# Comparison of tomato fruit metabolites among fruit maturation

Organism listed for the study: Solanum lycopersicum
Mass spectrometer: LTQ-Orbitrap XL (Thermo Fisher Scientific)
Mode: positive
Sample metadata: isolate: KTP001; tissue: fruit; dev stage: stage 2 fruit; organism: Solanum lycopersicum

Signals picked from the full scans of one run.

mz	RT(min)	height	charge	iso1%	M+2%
199.203	36.92	6.5e4	-	-	-
327.066	36.92	3.5e4	-	-	-
578.001	36.92	3.3e4	-	-	-
578.134	36.92	3.2e4	-	-	-
327.072	36.95	5.0e4	-	-	-
577.959	37.05	3.7e4	-	-	-
327.075	37.08	5.4e4	-	-	-
578.229	37.08	3.7e4	-	-	-
578.181	37.08	3.7e4	-	-	-
228.269	37.11	3.2e4	-	-	-
578.143	37.17	3.2e4	-	-	-
327.066	37.17	3.2e4	-	-	-
583.255	37.24	3.6e4	1	36	-
327.080	37.27	4.7e4	-	-	-
235.185	37.33	8.5e4	-	-	-
235.177	37.33	8.3e4	-	-	-
578.198	37.40	3.9e4	-	-	-
199.206	37.46	6.5e4	-	-	-
101.060	37.46	4.9e4	-	-	-
578.089	37.46	3.9e4	-	-	-
578.185	37.62	3.1e4	-	-	-
199.203	37.75	5.4e4	-	-	-
327.028	37.75	4.5e4	-	-	-
578.039	37.78	3.6e4	-	-	-
198.411	37.78	3.2e4	-	-	-
195.088	37.82	2.4e5	-	-	-
199.205	37.82	7.8e4	-	-	-
578.100	37.82	5.5e4	-	-	-
577.954	37.85	3.7e4	-	-	-
577.985	37.85	3.4e4	-	-	-
327.055	37.94	5.7e4	-	-	-
235.176	37.94	5.6e4	-	-	-
577.910	38.01	3.5e4	-	-	-
327.064	38.04	5.4e4	-	-	-
577.892	38.04	3.5e4	-	-	-
199.205	38.07	6.7e4	-	-	-
578.321	38.07	4.7e4	-	-	-
235.175	38.10	5.5e4	-	-	-
577.870	38.20	4.3e4	-	-	-
327.061	38.23	6.0e4	-	-	-
